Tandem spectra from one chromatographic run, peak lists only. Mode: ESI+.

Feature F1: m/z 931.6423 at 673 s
mz,Relative intensity (%)
157.118,1
186.123,2
447.286,1
621.425,1
622.421,1
679.466,1
737.513,1
929.169,2
929.683,1
931.643,100

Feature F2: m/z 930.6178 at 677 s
mz,Relative intensity (%)
87.045,1
115.077,1
157.123,1
175.135,2
417.252,1
475.287,1
533.328,3
591.374,1
649.414,2
707.457,1
708.457,2
765.500,2
907.605,1
928.141,2
930.619,100

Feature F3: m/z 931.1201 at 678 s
mz,Relative intensity (%)
175.129,1
200.123,2
417.246,2
475.292,2
533.335,2
591.363,2
649.421,2
707.460,1
765.511,2
823.548,1
907.609,1
928.143,2
928.615,1
929.140,1
931.121,100

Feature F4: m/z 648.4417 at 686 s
mz,Relative intensity (%)
264.270,5
467.308,1
496.833,2
648.443,100

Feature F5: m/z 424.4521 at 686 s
mz,Relative intensity (%)
200.203,10
424.453,100

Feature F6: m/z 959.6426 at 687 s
mz,Relative intensity (%)
175.133,2
200.125,3
447.298,3
475.290,3
533.340,3
591.373,2
649.414,3
766.493,2
937.149,3
959.636,100

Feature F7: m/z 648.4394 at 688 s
mz,Relative intensity (%)
117.093,2
264.268,5
265.275,1
282.280,2
389.245,2
447.294,1
563.377,2
632.089,1
648.441,100

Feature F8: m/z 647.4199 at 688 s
mz,Relative intensity (%)
264.270,10
265.275,4
282.281,4
447.299,4
632.424,8
647.425,100

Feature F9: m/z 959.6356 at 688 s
mz,Relative intensity (%)
157.129,2
200.126,3
475.292,2
591.374,2
649.414,2
707.464,3
823.532,2
937.136,2
957.186,2
957.668,3
959.639,100

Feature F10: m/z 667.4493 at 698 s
mz,Relative intensity (%)
409.272,3
467.820,3
591.379,3
651.776,4
664.500,5
667.450,100

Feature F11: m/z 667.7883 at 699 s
mz,Relative intensity (%)
467.320,3
651.438,3
651.764,5
652.096,3
667.788,100

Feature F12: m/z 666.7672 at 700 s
mz,Relative intensity (%)
389.260,5
423.260,7
652.100,8
663.511,9
664.507,5
666.772,100

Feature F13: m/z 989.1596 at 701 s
mz,Relative intensity (%)
988.661,91
989.041,4
989.163,100

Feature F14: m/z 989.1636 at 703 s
mz,Relative intensity (%)
881.581,3
989.163,100

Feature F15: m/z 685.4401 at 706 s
mz,Relative intensity (%)
683.435,1
685.439,100

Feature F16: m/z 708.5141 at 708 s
mz,Relative intensity (%)
439.204,12
440.206,3
495.267,66
496.270,15
497.273,3
551.331,86
552.335,32
553.338,8
607.299,4
607.394,100
608.315,2
608.396,58
609.405,9
639.499,3
663.454,95
664.460,53
665.465,10
687.476,3
705.456,3
705.800,2
706.146,4
706.473,2
708.512,15

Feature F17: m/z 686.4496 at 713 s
mz,Relative intensity (%)
671.452,5
683.420,4
686.454,100

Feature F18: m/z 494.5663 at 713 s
mz,Relative intensity (%)
491.303,7
494.568,100

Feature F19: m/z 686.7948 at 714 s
mz,Relative intensity (%)
452.281,4
651.764,3
652.117,3
670.782,6
671.108,3
671.452,5
671.778,5
684.451,4
686.797,100

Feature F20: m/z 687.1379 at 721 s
mz,Relative intensity (%)
313.197,2
389.248,2
409.266,2
423.263,3
438.284,3
671.115,4
685.436,12
687.137,100

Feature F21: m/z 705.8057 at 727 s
mz,Relative intensity (%)
607.398,5
686.812,7
687.136,9
690.117,12
690.466,12
705.800,100

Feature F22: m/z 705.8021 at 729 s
mz,Relative intensity (%)
686.796,5
687.145,4
690.137,3
690.795,6
705.802,100

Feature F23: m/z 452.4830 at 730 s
mz,Relative intensity (%)
228.229,5
452.486,100

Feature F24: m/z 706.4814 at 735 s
mz,Relative intensity (%)
690.468,9
691.135,5
706.483,100

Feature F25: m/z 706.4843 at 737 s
mz,Relative intensity (%)
690.800,4
706.485,100

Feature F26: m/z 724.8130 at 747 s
mz,Relative intensity (%)
685.445,10
686.452,8
706.146,12
709.496,9
709.810,8
710.157,7
721.473,7
722.511,7
724.815,100

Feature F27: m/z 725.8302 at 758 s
mz,Relative intensity (%)
685.425,9
723.476,5
725.830,100

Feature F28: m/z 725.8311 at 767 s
mz,Relative intensity (%)
685.439,5
725.831,100

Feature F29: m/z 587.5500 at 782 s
mz,Relative intensity (%)
587.445,3
587.549,100

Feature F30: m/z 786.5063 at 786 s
mz,Relative intensity (%)
95.087,3
109.102,2
120.967,22
121.102,3
131.083,2
135.120,2
138.977,2
145.102,2
145.998,4
147.117,4
164.009,52
182.018,2
184.074,46
201.167,2
265.258,3
308.294,3
339.288,5
354.280,5
385.272,5
415.225,6
433.241,2
487.219,5
623.504,34
624.508,9
625.501,3
645.485,88
646.488,44
647.492,10
649.519,100
650.521,28
663.495,7
664.498,3
743.465,55
744.469,19
745.465,4
786.504,77

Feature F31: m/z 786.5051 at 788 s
mz,Relative intensity (%)
95.088,2
120.968,23
121.100,2
131.087,3
146.000,4
146.984,2
159.119,2
164.009,58
165.014,2
182.020,3
184.074,96
185.078,3
201.165,2
239.237,3
265.254,5
339.293,4
354.279,3
385.278,3
415.227,5
433.235,3
487.224,4
605.557,4
623.505,30
624.509,10
625.510,3
645.486,100
646.490,39
647.491,10
649.520,66
650.526,19
663.498,4
664.500,3
743.462,53
744.466,28
745.464,4
786.504,74

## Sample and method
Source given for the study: food metagenome
Acquired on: maXis
Study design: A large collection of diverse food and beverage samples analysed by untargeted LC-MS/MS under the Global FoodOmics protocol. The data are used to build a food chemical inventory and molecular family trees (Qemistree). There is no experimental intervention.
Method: dilution 5x
Material: large herring 21
Dataset: GFOP - subsets - Qemistree
